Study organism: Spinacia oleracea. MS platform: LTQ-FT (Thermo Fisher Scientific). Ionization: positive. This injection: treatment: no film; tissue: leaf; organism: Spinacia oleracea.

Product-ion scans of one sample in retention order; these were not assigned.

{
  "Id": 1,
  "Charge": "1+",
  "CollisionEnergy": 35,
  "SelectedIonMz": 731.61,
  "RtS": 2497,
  "productMz": [713.50,590.22,589.38,712.89,560.23,654.37],
  "y": [999,137,83,56,52,38]
}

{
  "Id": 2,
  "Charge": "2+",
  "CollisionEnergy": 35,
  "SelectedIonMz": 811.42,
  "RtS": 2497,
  "productMz": [680.01,736.32,736.96,666.03,722.56,788.04,1164.44,1165.47,680.96,1065.30],
  "y": [999,916,821,350,265,263,241,240,199,163]
}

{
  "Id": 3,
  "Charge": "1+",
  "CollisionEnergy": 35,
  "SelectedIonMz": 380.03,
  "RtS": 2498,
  "productMz": [312.00,311.17,310.05],
  "y": [999,456,107]
}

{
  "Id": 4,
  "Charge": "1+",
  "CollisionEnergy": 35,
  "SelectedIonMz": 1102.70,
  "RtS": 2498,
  "productMz": [666.25,665.21,1084.51,1044.40,648.19,486.18,647.24,485.26,608.22,607.14],
  "y": [999,848,402,303,245,225,177,163,115,91]
}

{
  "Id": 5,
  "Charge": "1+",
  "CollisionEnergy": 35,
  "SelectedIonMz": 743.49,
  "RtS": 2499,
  "productMz": [571.45,693.61,656.00,607.24,684.09,335.14,608.42,711.77,646.73,682.17],
  "y": [999,393,391,300,98,97,70,54,42,40]
}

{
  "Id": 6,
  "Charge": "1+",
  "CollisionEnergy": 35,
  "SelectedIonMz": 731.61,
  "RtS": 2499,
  "productMz": [713.44,590.29,654.29,589.28],
  "y": [999,76,60,25]
}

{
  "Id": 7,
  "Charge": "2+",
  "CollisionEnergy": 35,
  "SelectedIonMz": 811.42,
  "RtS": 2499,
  "productMz": [736.63,680.05,722.62,1164.47,666.46,1165.47,737.43,680.82,788.49,793.23],
  "y": [999,657,216,207,187,174,158,148,136,108]
}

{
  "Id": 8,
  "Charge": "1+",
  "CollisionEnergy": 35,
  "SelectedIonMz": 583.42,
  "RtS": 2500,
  "productMz": [491.34,221.18,565.41,425.35,399.34,385.33,209.18,377.39,477.25,247.14],
  "y": [999,150,128,107,70,60,48,39,38,31]
}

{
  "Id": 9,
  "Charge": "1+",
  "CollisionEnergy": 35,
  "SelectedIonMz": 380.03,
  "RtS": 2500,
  "productMz": [311.93,311.12,310.10],
  "y": [999,330,94]
}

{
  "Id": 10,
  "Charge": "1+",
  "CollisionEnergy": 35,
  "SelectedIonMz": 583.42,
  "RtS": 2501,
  "productMz": [491.31,221.13,565.32,425.31,399.25,385.33,209.30,477.25,207.15,247.17],
  "y": [999,162,158,110,109,58,51,51,46,43]
}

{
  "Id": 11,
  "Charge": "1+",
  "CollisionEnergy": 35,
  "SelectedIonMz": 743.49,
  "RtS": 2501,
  "productMz": [571.41,607.24,693.57,646.90,725.15,608.38,655.71,311.26,694.41,301.39],
  "y": [999,289,221,132,106,87,61,61,49,41]
}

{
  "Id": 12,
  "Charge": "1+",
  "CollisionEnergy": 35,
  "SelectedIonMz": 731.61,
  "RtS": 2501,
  "productMz": [713.30,590.51,654.22,589.32,592.51],
  "y": [999,85,74,44,25]
}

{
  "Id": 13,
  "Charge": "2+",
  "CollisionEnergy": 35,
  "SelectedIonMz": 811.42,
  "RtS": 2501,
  "productMz": [736.62,680.08,666.11,1165.42,737.42,1164.52,680.92,788.40,722.93,722.32],
  "y": [999,602,208,191,189,174,174,142,123,113]
}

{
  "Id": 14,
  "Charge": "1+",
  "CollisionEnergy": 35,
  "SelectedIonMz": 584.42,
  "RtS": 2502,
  "productMz": [491.32,492.29,565.35,221.15,566.41,425.27,377.27,399.41,209.21,477.29],
  "y": [999,888,304,212,165,144,92,85,84,73]
}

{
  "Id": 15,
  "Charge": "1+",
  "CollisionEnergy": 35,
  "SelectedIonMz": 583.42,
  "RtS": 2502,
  "productMz": [491.26,221.24,565.32,425.37,399.27,377.20,385.30,209.19,207.09,477.47],
  "y": [999,127,127,95,86,49,47,46,37,35]
}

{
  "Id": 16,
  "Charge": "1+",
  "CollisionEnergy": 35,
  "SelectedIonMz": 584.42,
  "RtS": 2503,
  "productMz": [491.30,492.30,565.36,221.15,425.33,566.31,399.35,385.22,377.26,477.32],
  "y": [999,314,241,217,120,108,88,85,79,74]
}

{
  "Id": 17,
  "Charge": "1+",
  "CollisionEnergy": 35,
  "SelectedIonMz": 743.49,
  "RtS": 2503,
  "productMz": [571.38,693.60,656.04,607.16,725.03,311.25,608.17,497.48,722.84,609.35],
  "y": [999,291,175,171,152,112,97,73,42,41]
}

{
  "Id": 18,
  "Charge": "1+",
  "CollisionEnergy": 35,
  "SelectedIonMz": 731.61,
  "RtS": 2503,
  "productMz": [713.47,590.43,654.23,606.41,589.24],
  "y": [999,135,73,63,39]
}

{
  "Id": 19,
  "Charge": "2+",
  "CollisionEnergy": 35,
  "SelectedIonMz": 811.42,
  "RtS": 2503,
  "productMz": [736.96,680.44,736.31,679.73,666.12,1165.49,722.71,788.18,1164.48,1222.53],
  "y": [999,573,433,295,268,234,202,181,162,146]
}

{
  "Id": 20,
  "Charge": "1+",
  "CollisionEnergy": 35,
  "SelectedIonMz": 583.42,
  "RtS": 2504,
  "productMz": [491.31,221.22,565.48,425.35,399.29,385.16,209.22,207.19,203.13,375.23],
  "y": [999,141,113,109,84,50,41,36,32,32]
}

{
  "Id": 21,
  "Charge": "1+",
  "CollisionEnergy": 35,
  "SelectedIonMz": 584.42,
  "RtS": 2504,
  "productMz": [491.29,492.35,565.29,221.11,566.28,425.35,399.22,385.25,377.36,477.28],
  "y": [999,285,219,197,117,112,88,82,67,61]
}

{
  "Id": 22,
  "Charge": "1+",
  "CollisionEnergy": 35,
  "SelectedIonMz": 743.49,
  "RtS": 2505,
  "productMz": [571.33,607.24,693.41,655.64,311.31,725.32,707.36,680.15,315.22,335.26],
  "y": [999,254,238,211,99,97,91,88,83,83]
}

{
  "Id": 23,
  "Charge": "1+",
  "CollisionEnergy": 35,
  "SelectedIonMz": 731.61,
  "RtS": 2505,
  "productMz": [713.39,590.43,653.91,712.75,589.46,681.77,654.58],
  "y": [999,66,66,54,48,38,24]
}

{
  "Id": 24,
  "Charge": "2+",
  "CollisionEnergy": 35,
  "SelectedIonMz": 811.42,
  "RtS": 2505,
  "productMz": [737.06,680.05,736.25,722.64,1165.52,1164.43,666.51,680.89,788.09,1221.34],
  "y": [999,872,488,235,232,214,207,204,188,145]
}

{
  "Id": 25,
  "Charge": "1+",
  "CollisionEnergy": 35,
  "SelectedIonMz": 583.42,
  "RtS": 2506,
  "productMz": [491.34,221.13,565.39,425.38,399.22,385.32,247.04,377.34,364.24,477.37],
  "y": [999,116,109,87,66,52,37,34,28,26]
}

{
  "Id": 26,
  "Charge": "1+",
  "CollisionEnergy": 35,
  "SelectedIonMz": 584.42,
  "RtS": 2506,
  "productMz": [491.33,492.39,565.35,221.16,425.27,566.36,399.25,377.27,385.19,209.19],
  "y": [999,298,245,184,134,122,86,83,65,62]
}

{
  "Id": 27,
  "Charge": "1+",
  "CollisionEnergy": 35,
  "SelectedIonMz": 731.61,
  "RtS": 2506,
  "productMz": [713.32,590.44,654.34,530.50,505.46,713.94,589.30,604.82,547.92],
  "y": [999,83,58,57,29,27,24,23,20]
}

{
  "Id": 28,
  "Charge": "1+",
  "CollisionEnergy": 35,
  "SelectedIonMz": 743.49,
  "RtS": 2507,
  "productMz": [571.41,607.31,693.48,656.09,725.10,684.54,335.26,311.15,317.33,646.39],
  "y": [999,315,262,262,197,161,115,115,61,58]
}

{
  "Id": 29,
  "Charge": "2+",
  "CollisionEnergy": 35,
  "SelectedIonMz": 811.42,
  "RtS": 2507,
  "productMz": [736.96,736.24,680.43,679.72,666.03,1164.47,722.60,788.05,1165.48,1221.41],
  "y": [999,787,708,519,358,314,297,256,234,190]
}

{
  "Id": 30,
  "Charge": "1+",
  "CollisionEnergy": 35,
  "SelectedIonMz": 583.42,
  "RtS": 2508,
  "productMz": [491.34,565.33,221.26,425.26,399.32,477.26,385.31,377.30,209.20,247.15],
  "y": [999,143,140,101,65,59,57,52,45,42]
}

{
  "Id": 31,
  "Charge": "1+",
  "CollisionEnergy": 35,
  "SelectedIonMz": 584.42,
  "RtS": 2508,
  "productMz": [491.27,492.26,565.34,221.16,566.34,425.30,399.18,377.21,477.35,385.24],
  "y": [999,350,272,179,127,125,90,87,67,67]
}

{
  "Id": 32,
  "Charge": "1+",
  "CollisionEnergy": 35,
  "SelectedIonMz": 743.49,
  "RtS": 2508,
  "productMz": [571.38,693.70,655.99,607.35,725.24,608.59,722.56,335.06,497.63,317.34],
  "y": [999,233,223,189,101,58,51,51,41,40]
}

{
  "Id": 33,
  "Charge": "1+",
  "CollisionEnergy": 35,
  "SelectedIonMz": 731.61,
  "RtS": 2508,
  "productMz": [713.30,590.43,589.56,654.23,548.55],
  "y": [999,91,64,51,27]
}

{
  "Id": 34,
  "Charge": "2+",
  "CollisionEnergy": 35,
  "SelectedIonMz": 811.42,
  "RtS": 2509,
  "productMz": [736.56,680.06,737.40,666.11,1165.46,1164.43,723.05,788.08,680.93,1222.45],
  "y": [999,700,247,240,205,188,181,173,168,121]
}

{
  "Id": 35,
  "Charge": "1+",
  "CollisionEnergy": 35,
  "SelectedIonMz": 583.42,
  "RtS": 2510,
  "productMz": [491.32,221.16,565.40,425.36,399.22,385.36,377.23,477.34,209.19,207.13],
  "y": [999,118,117,98,70,51,49,44,43,31]
}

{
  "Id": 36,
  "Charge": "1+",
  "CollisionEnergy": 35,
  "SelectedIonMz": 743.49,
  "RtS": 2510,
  "productMz": [571.36,693.54,607.08,655.73,725.29,608.27,684.43,727.89,646.64,656.50],
  "y": [999,298,209,161,145,96,82,82,80,78]
}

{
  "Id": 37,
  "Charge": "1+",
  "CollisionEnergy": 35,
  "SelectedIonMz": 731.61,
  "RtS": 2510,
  "productMz": [713.38,590.49,654.02,589.25,606.77,548.24,654.65,418.90],
  "y": [999,136,44,43,36,32,31,20]
}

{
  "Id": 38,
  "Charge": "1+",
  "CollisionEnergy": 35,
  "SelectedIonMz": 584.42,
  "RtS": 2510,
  "productMz": [491.32,492.28,565.37,221.12,566.41,425.24,377.31,385.20,399.33,477.39],
  "y": [999,403,297,230,187,112,103,87,83,79]
}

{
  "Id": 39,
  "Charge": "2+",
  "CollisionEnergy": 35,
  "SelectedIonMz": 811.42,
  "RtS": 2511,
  "productMz": [736.56,680.41,679.76,737.35,788.11,1164.42,1165.48,666.44,722.88,1222.45],
  "y": [999,519,296,215,185,173,166,145,140,94]
}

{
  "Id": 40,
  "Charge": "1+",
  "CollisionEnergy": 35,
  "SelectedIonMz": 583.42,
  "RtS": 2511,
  "productMz": [491.39,221.20,565.40,425.31,399.41,385.31,477.41,377.28,209.22,207.25],
  "y": [999,161,130,129,61,54,53,50,49,45]
}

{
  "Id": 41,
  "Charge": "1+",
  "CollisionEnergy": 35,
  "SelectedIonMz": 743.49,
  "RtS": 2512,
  "productMz": [571.31,693.47,607.37,646.74,655.80,725.06,335.35,608.20,311.41,646.10],
  "y": [999,388,154,152,129,111,103,71,64,61]
}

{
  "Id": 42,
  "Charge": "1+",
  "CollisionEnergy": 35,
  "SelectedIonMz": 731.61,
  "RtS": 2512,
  "productMz": [713.42,590.31,654.41,592.81,589.41],
  "y": [999,119,53,25,24]
}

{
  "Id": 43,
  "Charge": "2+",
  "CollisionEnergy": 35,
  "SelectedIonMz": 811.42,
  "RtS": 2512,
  "productMz": [736.55,680.02,666.05,1164.39,722.59,737.45,1165.43,680.90,1221.42,788.45],
  "y": [999,608,238,176,174,148,126,124,113,104]
}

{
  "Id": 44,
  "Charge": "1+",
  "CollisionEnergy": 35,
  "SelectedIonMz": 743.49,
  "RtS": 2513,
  "productMz": [571.32,693.49,607.41,725.05,656.22,722.48,489.23,554.65,646.49,608.31],
  "y": [999,293,197,140,70,69,56,56,55,53]
}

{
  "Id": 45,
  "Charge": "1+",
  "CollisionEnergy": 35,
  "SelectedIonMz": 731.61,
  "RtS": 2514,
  "productMz": [713.48,589.29,590.60,654.34,530.29,606.62,650.38],
  "y": [999,71,52,48,43,26,24]
}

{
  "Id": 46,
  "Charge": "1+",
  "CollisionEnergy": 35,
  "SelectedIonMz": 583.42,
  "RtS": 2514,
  "productMz": [491.37,565.40,425.25,221.23,385.20,399.38,377.28,477.28,364.18,247.25],
  "y": [999,170,164,152,89,67,64,50,46,41]
}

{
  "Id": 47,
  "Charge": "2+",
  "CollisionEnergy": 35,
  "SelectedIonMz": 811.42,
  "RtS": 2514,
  "productMz": [736.58,680.04,737.49,666.09,1164.43,1165.45,680.93,723.09,788.50,1222.43],
  "y": [999,642,258,242,183,178,131,124,117,115]
}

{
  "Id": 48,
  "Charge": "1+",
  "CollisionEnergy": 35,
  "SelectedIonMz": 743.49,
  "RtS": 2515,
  "productMz": [571.35,655.72,693.47,608.41,311.18,728.15,646.39,684.17,656.63,315.22],
  "y": [999,193,182,98,95,88,78,75,55,55]
}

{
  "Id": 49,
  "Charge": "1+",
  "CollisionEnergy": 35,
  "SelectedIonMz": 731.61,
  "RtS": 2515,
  "productMz": [713.39,589.47,590.37,654.41,606.25],
  "y": [999,86,78,75,52]
}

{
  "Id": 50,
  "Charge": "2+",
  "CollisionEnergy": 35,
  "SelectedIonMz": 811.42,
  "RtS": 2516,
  "productMz": [736.56,680.06,737.43,666.08,1164.50,722.60,680.92,788.07,1165.47,1065.40],
  "y": [999,603,233,232,179,169,162,153,146,100]
}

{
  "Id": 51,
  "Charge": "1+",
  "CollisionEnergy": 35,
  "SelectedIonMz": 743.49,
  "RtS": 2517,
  "productMz": [571.45,693.59,607.39,656.53,725.01,655.76,684.24,317.48,647.08,695.48],
  "y": [999,257,178,136,126,114,64,64,60,54]
}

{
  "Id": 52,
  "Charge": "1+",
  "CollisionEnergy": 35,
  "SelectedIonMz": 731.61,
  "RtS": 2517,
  "productMz": [713.34,590.40,654.40,713.95,295.45,589.44,606.53],
  "y": [999,91,68,32,31,30,23]
}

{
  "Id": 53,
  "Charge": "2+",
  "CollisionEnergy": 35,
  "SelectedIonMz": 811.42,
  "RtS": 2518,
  "productMz": [736.59,680.44,679.84,666.08,722.62,1164.42,1165.43,788.05,737.37,1222.46],
  "y": [999,375,374,265,216,176,167,157,147,108]
}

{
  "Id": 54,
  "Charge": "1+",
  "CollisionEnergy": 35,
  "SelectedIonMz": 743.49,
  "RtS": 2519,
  "productMz": [571.40,693.50,607.28,656.01,727.41,694.41,608.27,684.36,688.02,315.26],
  "y": [999,156,146,136,80,57,56,56,55,50]
}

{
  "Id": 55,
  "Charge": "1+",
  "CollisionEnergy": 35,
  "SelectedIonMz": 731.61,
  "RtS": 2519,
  "productMz": [713.41,654.45,590.46,606.41,653.82,589.37,530.33,538.85],
  "y": [999,150,89,88,28,23,22,22]
}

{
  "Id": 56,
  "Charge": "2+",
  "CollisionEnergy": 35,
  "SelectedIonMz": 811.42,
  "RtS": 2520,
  "productMz": [736.57,680.03,666.04,737.40,722.63,1165.43,1164.44,788.08,680.99,1221.51],
  "y": [999,596,207,204,202,178,167,159,156,99]
}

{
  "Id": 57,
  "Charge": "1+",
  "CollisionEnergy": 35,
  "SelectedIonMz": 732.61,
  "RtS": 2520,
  "productMz": [714.45,713.69,591.25,311.74,518.44,655.55,437.35,378.25,573.33,577.49],
  "y": [999,261,140,37,35,26,23,21,21,21]
}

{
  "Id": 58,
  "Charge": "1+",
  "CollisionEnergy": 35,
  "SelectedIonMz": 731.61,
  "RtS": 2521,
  "productMz": [713.39,590.48,589.48,654.40,548.42,606.80,505.62],
  "y": [999,123,118,95,39,25,20]
}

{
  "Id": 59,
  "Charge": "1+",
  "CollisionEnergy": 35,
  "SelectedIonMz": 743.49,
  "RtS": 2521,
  "productMz": [571.32,693.53,655.99,311.35,243.34,607.20,335.31,680.41,722.31,725.24],
  "y": [999,164,163,101,95,95,57,55,52,52]
}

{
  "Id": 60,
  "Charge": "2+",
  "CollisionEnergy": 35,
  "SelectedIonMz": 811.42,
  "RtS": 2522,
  "productMz": [736.98,680.04,736.23,1164.46,722.64,788.02,1165.42,680.92,665.81,666.49],
  "y": [999,738,550,248,230,219,196,186,170,163]
}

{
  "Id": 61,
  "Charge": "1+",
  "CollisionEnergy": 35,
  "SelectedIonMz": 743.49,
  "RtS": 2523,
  "productMz": [571.42,693.67,725.37,607.06,656.41,335.19,311.36,731.72,723.28,707.22],
  "y": [999,176,124,123,111,105,75,68,66,65]
}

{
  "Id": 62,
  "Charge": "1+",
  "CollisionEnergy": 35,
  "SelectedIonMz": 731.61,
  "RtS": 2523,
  "productMz": [713.49,654.20,590.50,712.89,606.43,589.53,592.77,337.28,531.08],
  "y": [999,113,107,93,50,28,27,22,20]
}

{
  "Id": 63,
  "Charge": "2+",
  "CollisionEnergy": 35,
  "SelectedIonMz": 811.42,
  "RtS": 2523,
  "productMz": [736.96,736.31,680.43,679.70,666.05,1164.49,787.95,722.60,1165.45,1221.49],
  "y": [999,954,822,710,412,363,313,269,224,197]
}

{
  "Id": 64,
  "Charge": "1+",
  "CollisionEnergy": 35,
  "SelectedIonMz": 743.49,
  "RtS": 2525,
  "productMz": [571.35,693.38,727.92,607.11,655.78,684.48,335.32,725.31,656.76,672.29],
  "y": [999,280,111,104,90,76,71,68,53,49]
}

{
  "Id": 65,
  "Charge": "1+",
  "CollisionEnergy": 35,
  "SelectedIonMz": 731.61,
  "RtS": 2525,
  "productMz": [713.35,590.44,681.77,654.33,589.62,569.47,208.46],
  "y": [999,122,73,67,36,33,28]
}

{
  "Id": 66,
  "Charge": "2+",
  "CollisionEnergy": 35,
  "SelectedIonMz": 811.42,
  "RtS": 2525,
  "productMz": [736.57,680.03,1164.46,722.62,788.05,737.47,666.45,1165.45,665.81,680.97],
  "y": [999,791,230,188,165,153,145,134,113,110]
}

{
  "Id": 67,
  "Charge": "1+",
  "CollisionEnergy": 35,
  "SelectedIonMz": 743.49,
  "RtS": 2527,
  "productMz": [571.37,693.34,655.78,607.26,725.29,335.31,727.52,694.31,608.40,311.26],
  "y": [999,230,190,162,147,81,64,62,61,55]
}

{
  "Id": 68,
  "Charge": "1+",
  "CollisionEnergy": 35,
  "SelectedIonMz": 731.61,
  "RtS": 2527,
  "productMz": [713.42,590.51,654.32,589.33,606.61,660.31,633.46,603.78],
  "y": [999,112,57,51,27,26,22,21]
}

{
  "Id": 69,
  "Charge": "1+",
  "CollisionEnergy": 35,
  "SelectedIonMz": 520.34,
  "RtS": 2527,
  "productMz": [184.12,502.30],
  "y": [999,594]
}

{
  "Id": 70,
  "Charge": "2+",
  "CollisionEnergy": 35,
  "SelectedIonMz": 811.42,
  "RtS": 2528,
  "productMz": [736.93,680.09,736.25,666.44,1165.42,722.73,1164.42,788.09,680.99,793.41],
  "y": [999,996,551,257,241,224,212,186,168,133]
}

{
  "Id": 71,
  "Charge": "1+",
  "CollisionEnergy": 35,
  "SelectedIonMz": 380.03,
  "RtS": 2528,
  "productMz": [311.98,311.14,310.13],
  "y": [999,455,120]
}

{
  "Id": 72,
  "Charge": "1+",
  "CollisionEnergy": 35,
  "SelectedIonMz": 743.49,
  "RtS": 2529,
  "productMz": [571.39,607.25,684.48,693.28,335.42,655.75,725.46,311.23,608.08,679.95],
  "y": [999,179,153,103,73,73,61,49,47,37]
}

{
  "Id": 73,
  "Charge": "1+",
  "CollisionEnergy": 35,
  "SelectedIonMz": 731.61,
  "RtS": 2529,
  "productMz": [713.40,590.40,654.49,530.49,712.70,378.57,305.40,653.80,423.07,606.70],
  "y": [999,145,143,79,76,57,33,32,32,30]
}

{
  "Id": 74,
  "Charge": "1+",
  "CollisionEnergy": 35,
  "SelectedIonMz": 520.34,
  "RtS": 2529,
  "productMz": [184.08,502.31],
  "y": [999,569]
}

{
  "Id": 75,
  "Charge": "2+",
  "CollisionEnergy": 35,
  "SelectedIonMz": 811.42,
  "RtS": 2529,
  "productMz": [736.52,680.55,679.80,666.14,737.41,1164.48,788.16,722.59,1165.44,1221.50],
  "y": [999,559,490,260,249,233,227,186,163,110]
}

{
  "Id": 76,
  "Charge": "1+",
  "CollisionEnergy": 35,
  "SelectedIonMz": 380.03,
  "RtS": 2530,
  "productMz": [311.96,311.08,309.99],
  "y": [999,323,80]
}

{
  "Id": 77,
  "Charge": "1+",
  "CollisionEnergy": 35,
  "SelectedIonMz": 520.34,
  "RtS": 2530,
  "productMz": [184.09,502.26],
  "y": [999,655]
}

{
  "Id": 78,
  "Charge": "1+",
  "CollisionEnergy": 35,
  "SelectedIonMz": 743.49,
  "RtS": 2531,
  "productMz": [571.35,693.32,655.84,607.36,725.27,680.05,646.54,608.38,335.26,656.61],
  "y": [999,299,259,231,98,69,67,58,53,51]
}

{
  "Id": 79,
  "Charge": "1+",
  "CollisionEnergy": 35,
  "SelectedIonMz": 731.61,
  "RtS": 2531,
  "productMz": [713.39,590.42,654.36,589.48,548.53],
  "y": [999,79,62,50,33]
}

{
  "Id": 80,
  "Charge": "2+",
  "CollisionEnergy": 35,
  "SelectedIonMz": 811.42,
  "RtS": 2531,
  "productMz": [736.56,680.06,666.11,737.39,1164.42,1165.44,788.06,723.05,680.97,1065.42],
  "y": [999,692,246,221,188,172,165,127,115,99]
}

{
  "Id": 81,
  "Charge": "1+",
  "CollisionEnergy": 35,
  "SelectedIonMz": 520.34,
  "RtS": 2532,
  "productMz": [184.11,502.29],
  "y": [999,653]
}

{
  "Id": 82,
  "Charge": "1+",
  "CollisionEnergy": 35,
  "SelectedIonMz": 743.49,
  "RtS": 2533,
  "productMz": [571.47,693.74,607.31,317.44,656.00,725.11,335.31,311.27,608.39,588.95],
  "y": [999,226,180,147,110,87,73,59,56,43]
}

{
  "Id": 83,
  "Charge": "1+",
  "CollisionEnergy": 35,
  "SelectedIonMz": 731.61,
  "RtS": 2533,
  "productMz": [713.49,590.41,712.89,589.51,548.78,517.79,269.51,530.33],
  "y": [999,170,103,64,63,50,32,23]
}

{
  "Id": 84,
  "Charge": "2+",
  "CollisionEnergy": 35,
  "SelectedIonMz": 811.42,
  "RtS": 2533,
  "productMz": [736.96,736.23,680.40,679.70,1164.42,722.63,666.56,1165.40,788.09,665.81],
  "y": [999,568,504,313,213,200,190,176,172,150]
}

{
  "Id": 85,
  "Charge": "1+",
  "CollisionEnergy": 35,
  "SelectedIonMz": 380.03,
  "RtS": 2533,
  "productMz": [312.00,311.20,309.98],
  "y": [999,342,66]
}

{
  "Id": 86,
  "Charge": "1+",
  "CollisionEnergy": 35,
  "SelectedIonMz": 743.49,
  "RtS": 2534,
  "productMz": [571.38,693.65,607.18,646.69,315.45,655.94,684.13,724.86,317.22,608.23],
  "y": [999,240,183,168,139,97,87,56,49,47]
}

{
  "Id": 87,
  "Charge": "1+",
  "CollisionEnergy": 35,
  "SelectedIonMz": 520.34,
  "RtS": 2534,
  "productMz": [184.04,502.36],
  "y": [999,634]
}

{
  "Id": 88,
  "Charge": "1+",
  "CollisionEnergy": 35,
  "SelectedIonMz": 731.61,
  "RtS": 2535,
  "productMz": [713.46,654.40,589.51,712.77,590.56,588.33],
  "y": [999,128,89,84,35,21]
}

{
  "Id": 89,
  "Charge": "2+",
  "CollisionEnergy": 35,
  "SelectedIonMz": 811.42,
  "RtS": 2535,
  "productMz": [736.52,680.04,666.05,737.34,1164.44,722.99,680.92,1165.42,788.48,1221.46],
  "y": [999,668,213,181,172,154,141,141,129,95]
}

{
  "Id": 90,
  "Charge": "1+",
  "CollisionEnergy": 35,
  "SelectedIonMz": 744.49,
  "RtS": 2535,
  "productMz": [572.35,603.44,694.36,726.16,312.29,430.79,317.39,571.20,685.26,548.37],
  "y": [999,527,397,257,158,121,118,108,98,82]
}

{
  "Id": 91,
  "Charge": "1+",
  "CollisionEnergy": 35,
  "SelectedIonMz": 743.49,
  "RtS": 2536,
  "productMz": [571.42,655.83,607.28,693.52,311.29,646.45,725.28,317.28,415.12,722.41],
  "y": [999,483,281,217,83,69,68,62,61,60]
}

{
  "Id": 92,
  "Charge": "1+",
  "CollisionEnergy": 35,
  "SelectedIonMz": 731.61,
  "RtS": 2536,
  "productMz": [713.28,590.49,589.30,654.30,544.49,606.61],
  "y": [999,54,53,47,26,22]
}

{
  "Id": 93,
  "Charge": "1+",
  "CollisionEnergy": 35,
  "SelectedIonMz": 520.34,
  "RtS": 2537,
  "productMz": [184.10,502.32],
  "y": [999,565]
}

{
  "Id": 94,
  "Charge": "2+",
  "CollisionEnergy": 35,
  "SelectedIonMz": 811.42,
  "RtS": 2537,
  "productMz": [736.55,680.03,737.43,666.04,1164.44,722.61,1165.45,788.47,680.98,787.80],
  "y": [999,716,229,205,204,180,163,163,150,103]
}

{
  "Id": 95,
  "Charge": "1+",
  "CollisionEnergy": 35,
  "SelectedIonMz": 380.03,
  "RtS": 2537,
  "productMz": [311.95,311.11,310.01],
  "y": [999,361,85]
}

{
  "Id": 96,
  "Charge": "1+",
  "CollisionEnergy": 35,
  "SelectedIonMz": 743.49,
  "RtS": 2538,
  "productMz": [571.42,693.76,656.20,607.20,728.14,693.09,684.25,725.40,657.31,608.05],
  "y": [999,385,301,199,168,103,99,90,79,62]
}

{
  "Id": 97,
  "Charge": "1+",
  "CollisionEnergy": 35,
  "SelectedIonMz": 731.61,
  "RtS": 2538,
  "productMz": [713.36,590.35,654.38,589.37,712.70,506.27,544.67],
  "y": [999,155,81,53,30,23,22]
}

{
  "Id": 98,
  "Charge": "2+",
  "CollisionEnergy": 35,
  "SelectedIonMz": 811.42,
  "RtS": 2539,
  "productMz": [736.54,680.00,1164.47,666.03,737.43,681.01,722.61,1165.43,788.54,793.17],
  "y": [999,638,200,196,168,157,150,145,125,89]
}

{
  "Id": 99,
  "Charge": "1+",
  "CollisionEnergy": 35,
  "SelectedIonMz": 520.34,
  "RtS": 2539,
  "productMz": [184.08,502.33],
  "y": [999,648]
}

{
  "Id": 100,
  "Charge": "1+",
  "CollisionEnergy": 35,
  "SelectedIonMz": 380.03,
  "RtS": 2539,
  "productMz": [311.94,311.01,309.99],
  "y": [999,355,102]
}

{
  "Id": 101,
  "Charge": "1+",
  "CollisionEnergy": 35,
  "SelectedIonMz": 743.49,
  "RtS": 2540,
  "productMz": [571.34,655.81,607.33,693.28,693.88,335.29,725.09,647.22,317.11,311.44],
  "y": [999,163,138,121,120,99,89,66,58,57]
}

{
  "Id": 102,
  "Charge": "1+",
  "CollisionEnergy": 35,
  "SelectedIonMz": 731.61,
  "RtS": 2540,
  "productMz": [713.44,590.41,654.44,589.64,606.40,638.40],
  "y": [999,152,92,81,27,21]
}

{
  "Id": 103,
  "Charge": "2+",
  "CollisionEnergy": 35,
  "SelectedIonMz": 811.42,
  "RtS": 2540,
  "productMz": [736.54,680.46,679.68,1164.43,722.58,666.39,737.48,1165.45,788.17,665.78],
  "y": [999,407,364,197,192,179,159,148,139,110]
}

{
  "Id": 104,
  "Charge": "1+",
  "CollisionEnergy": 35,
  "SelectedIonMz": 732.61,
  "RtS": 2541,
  "productMz": [714.36,655.17,591.33,229.19,673.20,593.22,573.76,372.68,572.47],
  "y": [999,107,103,51,27,27,26,22,21]
}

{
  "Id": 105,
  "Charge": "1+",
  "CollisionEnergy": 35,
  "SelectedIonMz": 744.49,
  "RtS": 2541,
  "productMz": [572.34,603.28,694.03,726.09,571.51,685.23,694.69,656.57,608.64,710.32],
  "y": [999,237,130,115,112,72,71,49,43,42]
}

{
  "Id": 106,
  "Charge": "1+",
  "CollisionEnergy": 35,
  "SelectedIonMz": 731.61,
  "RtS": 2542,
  "productMz": [713.33,589.36,590.57,654.38,606.60,208.41,718.13],
  "y": [999,80,68,66,45,29,29]
}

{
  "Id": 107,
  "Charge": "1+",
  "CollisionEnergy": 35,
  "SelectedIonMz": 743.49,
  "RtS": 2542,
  "productMz": [571.43,693.62,655.78,608.29,646.73,607.11,311.28,335.26,725.33,515.51],
  "y": [999,282,123,107,94,81,79,66,65,43]
}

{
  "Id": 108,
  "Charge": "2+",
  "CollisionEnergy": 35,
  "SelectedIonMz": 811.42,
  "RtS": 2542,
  "productMz": [736.52,680.08,1164.43,722.59,737.39,788.02,666.44,1165.48,680.96,1221.52],
  "y": [999,692,237,198,181,164,162,150,125,112]
}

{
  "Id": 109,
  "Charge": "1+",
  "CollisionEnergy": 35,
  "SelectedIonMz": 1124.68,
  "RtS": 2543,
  "productMz": [1066.56,1065.67,1106.56,1105.69,995.60,1067.62,1038.60,864.53,994.61,1096.55],
  "y": [999,446,271,99,96,86,77,34,34,31]
}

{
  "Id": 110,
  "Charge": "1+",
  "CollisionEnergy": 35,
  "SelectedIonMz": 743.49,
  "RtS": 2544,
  "productMz": [571.42,725.06,607.20,693.38,655.73,656.44,687.42,684.16,335.41,317.43],
  "y": [999,178,159,121,120,97,87,85,83,65]
}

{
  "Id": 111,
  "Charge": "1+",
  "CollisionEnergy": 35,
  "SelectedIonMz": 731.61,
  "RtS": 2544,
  "productMz": [713.48,590.28,654.32,712.88,606.25,548.63,589.21,691.10,327.25],
  "y": [999,145,120,109,31,28,26,25,24]
}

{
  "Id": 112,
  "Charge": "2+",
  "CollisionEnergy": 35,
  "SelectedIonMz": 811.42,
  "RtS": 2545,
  "productMz": [736.58,680.18,737.45,1164.51,666.11,1165.48,723.03,788.11,1222.49,1221.48],
  "y": [999,821,215,186,186,165,156,149,104,98]
}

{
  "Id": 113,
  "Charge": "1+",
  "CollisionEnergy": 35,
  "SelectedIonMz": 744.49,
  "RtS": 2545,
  "productMz": [572.50,694.30,603.52,571.69,656.71,609.29,704.89,509.30,317.40,608.22],
  "y": [999,315,313,261,209,130,123,97,71,69]
}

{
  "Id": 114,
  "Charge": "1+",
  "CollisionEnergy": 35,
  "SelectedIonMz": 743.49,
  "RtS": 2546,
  "productMz": [571.33,693.41,655.83,725.16,607.23,335.30,684.26,679.97,311.32,589.33],
  "y": [999,222,145,133,128,55,47,45,42,40]
}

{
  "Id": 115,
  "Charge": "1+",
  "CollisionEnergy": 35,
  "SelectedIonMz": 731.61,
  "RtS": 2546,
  "productMz": [713.36,590.46,654.32,589.47,530.45,548.70],
  "y": [999,124,87,39,27,26]
}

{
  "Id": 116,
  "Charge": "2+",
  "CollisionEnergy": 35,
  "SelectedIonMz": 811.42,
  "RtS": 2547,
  "productMz": [736.49,680.03,666.07,1164.35,737.38,1165.45,722.99,680.92,788.52,1065.35],
  "y": [999,737,205,204,204,150,115,106,105,103]
}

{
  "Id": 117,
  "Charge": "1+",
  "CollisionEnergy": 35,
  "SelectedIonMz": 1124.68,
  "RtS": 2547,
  "productMz": [1066.56,1065.68,1106.63,1067.61,1105.89,995.54,1038.53,864.39,994.69,949.62],
  "y": [999,343,258,99,94,84,78,41,38,31]
}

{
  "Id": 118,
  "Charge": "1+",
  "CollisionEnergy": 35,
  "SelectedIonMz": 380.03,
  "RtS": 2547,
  "productMz": [311.95,311.07,310.00],
  "y": [999,374,86]
}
